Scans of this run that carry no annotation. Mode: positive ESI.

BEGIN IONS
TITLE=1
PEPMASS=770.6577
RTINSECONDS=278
770.6520 100
492.3501 2
491.3478 3
475.3228 8
474.3186 8
473.3171 18
418.2560 1
417.2552 8
361.1924 6
298.3472 35
298.3111 3
297.3332 3
296.3304 2
END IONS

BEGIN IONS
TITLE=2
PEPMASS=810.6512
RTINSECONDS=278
810.6418 100
631.5222 3
473.3152 90
417.2540 22
391.2749 3
390.2690 3
373.2649 3
372.2615 5
371.2564 4
361.1934 14
354.2512 4
353.2511 3
338.3760 34
338.3415 7
END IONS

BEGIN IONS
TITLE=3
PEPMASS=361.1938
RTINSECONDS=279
361.1926 100
344.3159 2
305.1291 35
301.1502 2
301.1352 2
301.0367 2
249.0651 38
240.9910 2
155.0281 3
57.0710 1
END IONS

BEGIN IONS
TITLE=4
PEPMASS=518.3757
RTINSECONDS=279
518.3742 100
473.3166 92
417.2548 44
361.1907 51
305.1270 9
249.0635 5
END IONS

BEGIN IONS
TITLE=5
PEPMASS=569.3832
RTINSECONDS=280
569.3859 100
509.2262 1
97.0764 38
END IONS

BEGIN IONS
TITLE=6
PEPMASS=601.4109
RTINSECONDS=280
601.4135 100
495.2911 2
337.2350 2
129.1031 67
87.0577 26
END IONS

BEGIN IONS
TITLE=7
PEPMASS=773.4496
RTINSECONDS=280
773.4491 47
495.2995 100
301.1411 10
END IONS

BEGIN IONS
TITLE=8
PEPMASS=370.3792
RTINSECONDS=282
370.3781 100
353.3372 5
352.3820 6
352.3532 2
335.3224 2
312.3270 35
282.3146 4
59.0634 59
END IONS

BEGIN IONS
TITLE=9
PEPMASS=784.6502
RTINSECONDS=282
599.5038 4
473.3170 100
417.2565 27
414.2717 4
394.2989 4
361.1967 17
END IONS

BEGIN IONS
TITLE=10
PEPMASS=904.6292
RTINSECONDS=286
904.6348 100
621.3322 5
621.2988 5
565.2466 1
509.1755 2
284.3327 43
END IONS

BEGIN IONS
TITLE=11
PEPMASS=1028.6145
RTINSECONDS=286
1028.6007 13
968.3553 4
638.3384 39
621.3087 100
565.2501 12
509.1743 4
END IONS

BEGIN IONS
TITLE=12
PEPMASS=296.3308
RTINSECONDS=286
296.3308 24
279.1589 19
205.0859 18
149.0234 100
121.0296 3
END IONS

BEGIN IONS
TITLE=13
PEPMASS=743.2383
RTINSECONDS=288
726.5205 17
726.4159 8
628.5496 16
352.3652 7
338.3869 6
271.3194 52
270.3132 100
59.0609 4
END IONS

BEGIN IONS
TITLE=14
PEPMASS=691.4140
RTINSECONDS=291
691.4181 30
413.2649 100
301.1414 32
184.0731 40
END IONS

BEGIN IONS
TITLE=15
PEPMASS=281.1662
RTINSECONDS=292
281.1682 29
207.0919 21
206.0906 10
151.0289 100
150.0265 77
149.0231 53
122.0312 4
END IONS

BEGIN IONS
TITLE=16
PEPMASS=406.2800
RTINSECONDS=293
389.2733 23
388.3674 6
353.2416 11
348.3179 21
346.3204 21
282.3140 100
149.0444 4
127.0817 13
123.0802 16
116.0508 59
88.0223 26
59.0641 38
END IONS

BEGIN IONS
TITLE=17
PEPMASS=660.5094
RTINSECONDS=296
660.5180 30
555.4666 7
382.4421 9
270.3156 100
184.0732 28
END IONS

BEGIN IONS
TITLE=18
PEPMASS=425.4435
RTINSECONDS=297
425.4422 100
408.3876 7
407.3844 46
367.3838 9
365.2494 2
352.3620 4
338.3467 29
327.3532 9
283.3198 2
203.1860 10
198.1815 2
174.1291 3
151.1033 3
88.1145 37
END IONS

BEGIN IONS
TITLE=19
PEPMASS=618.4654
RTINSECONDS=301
618.4642 100
601.4496 1
601.4132 6
573.4326 2
560.4644 19
514.4580 5
380.2664 3
340.3925 17
132.1384 37
115.1382 2
END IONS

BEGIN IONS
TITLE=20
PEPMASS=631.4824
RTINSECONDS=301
614.4835 59
596.4082 39
573.4453 29
573.4174 29
572.3635 100
571.2883 38
443.3913 25
443.3669 34
443.3438 8
428.3124 16
426.4158 16
426.3633 16
413.2504 65
376.2651 35
353.3888 7
129.0968 14
59.0616 14
END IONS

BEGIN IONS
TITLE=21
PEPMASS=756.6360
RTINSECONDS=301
738.4633 6
720.8969 5
615.4962 17
571.4722 4
366.4133 67
366.3659 9
284.3329 8
270.3158 100
END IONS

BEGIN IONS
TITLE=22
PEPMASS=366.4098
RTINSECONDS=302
366.4094 37
284.3290 8
284.2958 4
88.1134 100
END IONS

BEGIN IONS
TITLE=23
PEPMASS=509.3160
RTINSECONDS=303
491.3820 60
422.3882 100
119.0318 56
118.1214 18
59.0616 29
END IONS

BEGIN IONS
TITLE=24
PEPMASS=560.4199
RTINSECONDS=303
560.4190 100
543.4109 4
525.4346 2
525.3505 6
493.4366 7
170.1290 5
102.1258 3
88.1152 4
88.1074 3
74.0981 2
59.0638 1
END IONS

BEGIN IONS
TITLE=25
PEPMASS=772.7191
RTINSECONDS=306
772.7088 27
754.6155 5
754.4932 4
714.5094 4
713.4949 13
712.4270 7
600.5074 35
599.5095 5
589.4812 14
587.5291 4
587.4971 23
382.4414 100
382.3768 11
270.3185 7
184.0760 5
END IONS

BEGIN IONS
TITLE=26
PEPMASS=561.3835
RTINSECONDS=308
561.3784 100
356.3776 1
88.1224 1
88.1098 3
59.0632 8
END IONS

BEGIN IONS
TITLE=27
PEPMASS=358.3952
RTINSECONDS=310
358.3928 100
341.3670 3
341.3527 3
341.0952 22
340.3835 51
339.3875 2
272.2933 4
256.9680 4
256.2972 2
254.2845 2
END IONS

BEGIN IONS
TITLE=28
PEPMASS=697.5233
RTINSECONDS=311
697.5190 100
638.4512 17
582.5381 1
534.3557 1
514.4590 11
475.3007 2
419.2346 1
363.1766 1
END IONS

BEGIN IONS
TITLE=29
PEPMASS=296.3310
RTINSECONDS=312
296.3312 33
279.1590 21
205.0861 21
149.0232 100
END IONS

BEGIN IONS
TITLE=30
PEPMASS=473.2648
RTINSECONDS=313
473.2715 100
456.4220 4
417.2775 13
417.2522 15
415.2660 4
414.2591 17
413.2748 24
413.2597 23
361.2137 2
361.1920 44
305.1439 10
305.1310 8
301.1425 5
249.0727 4
59.0695 2
59.0627 7
END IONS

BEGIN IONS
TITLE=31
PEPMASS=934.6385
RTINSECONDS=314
934.6403 100
861.5438 2
843.5563 1
805.4843 7
787.4725 1
749.4251 21
731.4143 8
693.3612 11
675.3547 5
639.4339 2
637.3014 8
619.2877 3
583.3629 2
581.2367 5
563.2258 2
527.3009 10
471.2374 6
415.1772 5
END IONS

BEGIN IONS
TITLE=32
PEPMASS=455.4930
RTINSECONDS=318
455.4915 50
438.4485 6
437.4514 6
437.3894 5
414.2742 100
413.2690 9
368.3913 84
312.3646 3
302.1495 5
284.2915 7
283.3301 3
189.0116 3
88.1130 26
59.0623 5
END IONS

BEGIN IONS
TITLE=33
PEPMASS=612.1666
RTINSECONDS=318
612.1649 100
595.1339 18
373.0821 8
371.1054 8
355.0705 91
301.1396 3
299.0683 6
299.0484 5
297.0830 47
281.0528 81
267.0056 3
266.9991 6
223.0647 17
207.0309 9
END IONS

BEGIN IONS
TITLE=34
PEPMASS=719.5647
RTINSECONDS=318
719.5720 100
717.2679 1
701.5390 2
604.5551 2
604.5192 2
497.2860 4
441.3217 2
441.2866 1
380.3964 1
380.3638 1
368.3909 2
340.2856 3
339.2932 1
312.3722 3
301.1459 3
283.2784 2
282.2807 4
184.0726 24
END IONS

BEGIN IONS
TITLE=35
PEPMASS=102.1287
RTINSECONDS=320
102.1280 100
60.0829 23
60.0473 80
END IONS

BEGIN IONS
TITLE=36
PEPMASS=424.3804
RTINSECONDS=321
424.3804 100
407.3928 23
407.3361 9
406.4026 7
382.3622 4
366.3891 5
364.3903 27
364.3418 11
323.2297 4
322.3116 12
312.3388 16
282.3135 16
254.2778 9
239.1551 6
213.1283 3
141.1263 7
113.0709 3
59.0641 5
END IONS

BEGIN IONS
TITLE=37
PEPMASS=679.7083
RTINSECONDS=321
679.7072 27
340.3568 100
184.0724 5
END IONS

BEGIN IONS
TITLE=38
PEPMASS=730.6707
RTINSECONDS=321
730.6641 15
391.2817 20
340.3938 100
340.3535 5
312.3624 43
279.1601 5
149.0228 6
END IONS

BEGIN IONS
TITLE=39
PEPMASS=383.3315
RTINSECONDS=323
383.3271 100
366.3751 39
365.3148 3
349.3438 3
331.3311 2
301.1406 21
END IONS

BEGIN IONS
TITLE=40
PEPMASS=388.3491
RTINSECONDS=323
371.3528 4
371.3151 100
371.2429 9
371.2186 12
358.2650 5
355.0623 3
347.3743 8
328.0999 3
259.1879 21
241.1767 15
147.0640 14
129.0531 50
111.0440 15
101.0587 13
71.0921 3
57.0740 4
END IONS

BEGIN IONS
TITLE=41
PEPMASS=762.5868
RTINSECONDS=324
762.5847 56
704.5200 100
647.5065 4
577.5092 35
576.4992 5
575.4925 4
184.0727 16
END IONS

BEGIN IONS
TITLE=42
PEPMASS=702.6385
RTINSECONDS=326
702.6345 21
312.3624 100
184.0734 11
END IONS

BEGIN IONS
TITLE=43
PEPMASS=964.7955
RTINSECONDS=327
964.7989 100
904.5175 1
723.4297 2
312.3649 39
END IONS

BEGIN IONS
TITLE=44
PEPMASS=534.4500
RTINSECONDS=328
534.4506 100
517.3773 5
517.3524 18
517.3321 8
517.3128 2
516.5018 3
475.2883 12
461.2874 6
419.2638 3
419.2399 13
363.1879 9
363.1711 7
312.3620 7
307.1054 7
237.2369 3
143.1212 2
88.1134 40
59.0677 3
END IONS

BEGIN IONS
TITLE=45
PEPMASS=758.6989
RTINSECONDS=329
758.6982 41
573.4957 5
368.3528 76
326.3399 7
312.3625 100
282.3149 12
184.0720 3
END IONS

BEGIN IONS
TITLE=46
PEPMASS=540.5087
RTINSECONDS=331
540.5074 100
523.4299 6
523.3936 6
523.3308 6
522.5444 3
505.4608 3
482.4170 3
482.2511 5
480.3190 5
464.4437 5
326.3829 6
313.3658 5
312.3854 3
312.3563 8
165.0903 4
149.0935 3
88.1111 4
59.0628 24
END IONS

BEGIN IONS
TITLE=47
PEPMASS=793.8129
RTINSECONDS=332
793.8235 20
776.5415 20
775.5563 7
735.5804 19
711.5553 7
711.5281 10
650.5320 9
604.5268 36
603.5236 9
602.5289 7
602.5037 10
528.4877 7
386.2841 6
356.2916 8
340.2885 9
313.3643 46
312.3609 100
184.0724 9
END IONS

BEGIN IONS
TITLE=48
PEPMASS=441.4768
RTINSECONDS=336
424.4207 21
424.3831 6
423.4285 17
423.3990 11
423.3777 6
383.4278 7
383.4099 28
383.3268 5
382.4016 11
380.9616 7
355.3713 19
354.3711 11
340.3576 37
285.3045 11
240.2341 9
102.1289 17
88.1136 100
59.0639 14
END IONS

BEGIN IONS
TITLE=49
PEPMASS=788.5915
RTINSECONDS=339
788.5984 45
730.5385 100
603.5266 57
602.5234 9
601.5181 7
184.0741 15
END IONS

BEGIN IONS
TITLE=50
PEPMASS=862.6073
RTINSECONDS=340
804.5567 100
677.5484 90
339.2814 3
184.0737 7
END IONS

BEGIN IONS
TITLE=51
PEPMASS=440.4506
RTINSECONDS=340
440.4564 79
423.4136 16
423.3643 10
422.3958 17
408.4283 4
408.4117 8
404.4337 3
384.3490 3
382.4057 20
296.3309 100
284.2900 4
198.9932 5
170.0791 4
125.0975 22
59.0616 8
58.0716 3
END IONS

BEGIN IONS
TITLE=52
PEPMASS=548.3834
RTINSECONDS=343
548.3901 14
531.4071 26
490.4255 31
475.2988 100
472.4163 62
419.2322 33
363.1709 40
324.3199 4
307.1091 9
282.3153 16
270.3154 4
251.0475 5
END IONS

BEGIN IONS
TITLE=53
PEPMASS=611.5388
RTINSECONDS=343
611.5342 100
594.4447 1
593.5477 1
555.3005 7
499.2372 10
443.1837 2
387.1078 2
312.3135 1
307.3124 1
307.2947 1
299.3520 1
298.3526 1
289.2874 1
177.1615 1
97.1027 1
83.0872 1
END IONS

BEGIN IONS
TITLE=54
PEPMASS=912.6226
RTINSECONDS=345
854.5710 100
727.5668 86
652.5372 66
651.5339 11
184.0734 8
END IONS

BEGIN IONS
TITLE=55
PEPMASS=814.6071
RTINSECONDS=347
814.6042 19
756.5530 100
673.5142 9
629.5418 11
184.0733 13
END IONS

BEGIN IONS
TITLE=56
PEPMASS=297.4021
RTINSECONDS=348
280.1829 9
280.1637 29
206.0903 23
205.0876 6
150.0269 95
149.0244 100
122.0338 5
121.0264 7
END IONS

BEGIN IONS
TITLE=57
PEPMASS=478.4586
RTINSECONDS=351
478.4619 100
461.4347 43
461.3682 3
460.4525 6
443.4370 2
443.4184 3
306.2779 1
298.3447 3
251.1973 1
208.2012 2
88.1137 19
END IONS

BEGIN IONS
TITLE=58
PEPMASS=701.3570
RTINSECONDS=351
575.5031 100
521.4976 3
299.3467 5
184.0724 34
END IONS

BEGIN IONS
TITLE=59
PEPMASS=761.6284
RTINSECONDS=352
703.5735 100
184.0736 25
END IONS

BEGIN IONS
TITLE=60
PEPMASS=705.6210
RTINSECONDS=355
703.3270 4
687.5679 7
186.0778 19
185.0763 42
184.0734 100
125.0003 3
END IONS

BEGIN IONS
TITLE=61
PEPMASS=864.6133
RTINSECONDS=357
806.5656 65
679.5602 100
678.5521 7
677.5485 4
184.0740 6
END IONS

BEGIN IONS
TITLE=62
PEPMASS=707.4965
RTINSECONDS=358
705.2834 13
497.3382 3
185.0749 42
184.9620 5
184.0727 100
125.0000 9
86.0979 4
END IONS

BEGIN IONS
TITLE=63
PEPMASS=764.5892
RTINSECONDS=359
706.5388 31
623.5021 100
579.5268 8
337.2742 15
184.0737 5
END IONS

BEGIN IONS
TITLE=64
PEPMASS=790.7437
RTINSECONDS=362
732.5494 89
649.5112 8
605.5378 100
604.5350 21
603.5299 15
369.3501 6
184.0726 14
END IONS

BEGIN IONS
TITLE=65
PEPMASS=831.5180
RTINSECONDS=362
828.9053 5
773.5627 4
772.4874 7
771.4830 7
648.4872 8
647.4937 6
646.4963 6
627.5287 17
626.5120 5
625.5303 5
186.0775 4
185.0767 10
184.0724 100
END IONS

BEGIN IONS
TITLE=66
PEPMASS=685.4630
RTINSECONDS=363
668.5040 22
573.4767 100
551.4984 72
447.2468 57
311.2862 7
134.9837 12
END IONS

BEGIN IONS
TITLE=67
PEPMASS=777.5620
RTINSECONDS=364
636.5082 8
592.5365 100
591.5353 12
END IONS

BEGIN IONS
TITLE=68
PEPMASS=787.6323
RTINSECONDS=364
744.5278 4
744.4643 10
729.5934 100
727.5735 7
727.5569 4
646.5011 11
604.5513 5
603.5332 99
602.5162 91
601.5133 10
524.2925 4
506.2965 4
298.3473 3
184.0713 26
END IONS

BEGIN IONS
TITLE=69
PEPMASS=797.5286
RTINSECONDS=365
789.0218 37
656.5734 33
656.5444 100
603.5349 64
390.3026 64
362.2733 37
340.3077 36
186.0789 27
184.0746 57
END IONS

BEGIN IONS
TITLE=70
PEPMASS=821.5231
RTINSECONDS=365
734.5837 31
734.5522 49
733.5615 38
733.5307 6
732.5853 16
636.5780 9
636.5471 10
636.5050 12
632.5887 9
632.5496 6
622.4942 9
578.5150 11
436.2869 17
386.2731 100
385.2767 78
339.3073 11
338.3134 16
184.0757 31
END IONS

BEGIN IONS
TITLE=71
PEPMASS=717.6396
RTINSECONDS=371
715.2977 7
699.5780 13
184.0731 100
125.0001 7
86.0980 3
END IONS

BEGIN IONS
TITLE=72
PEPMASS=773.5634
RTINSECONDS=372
755.5297 8
632.5087 53
631.5065 4
588.5462 9
509.2876 8
508.2823 4
507.2857 4
435.2663 4
434.2660 5
389.2625 36
388.2599 50
386.2761 100
385.2726 79
340.2922 59
339.2888 59
337.2933 11
336.2899 11
END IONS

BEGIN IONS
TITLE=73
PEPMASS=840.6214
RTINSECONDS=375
782.5695 100
760.6297 6
699.5349 63
655.5648 19
581.5498 5
563.5386 6
184.0743 10
END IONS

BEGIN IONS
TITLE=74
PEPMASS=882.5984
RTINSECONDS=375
882.5990 92
865.5800 12
605.5495 100
184.0734 9
END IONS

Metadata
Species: Mus musculus
Time: 24 weeks of age
Strain: C57BL/6
Treatment: high-fat diet plus streptozotocin
Material: dorsal root ganglia
Project: Metabolomics Workbench ST000676 - GNPS - Effect of high fat diet and streptozotocin treatment on neuropathy
Keywords: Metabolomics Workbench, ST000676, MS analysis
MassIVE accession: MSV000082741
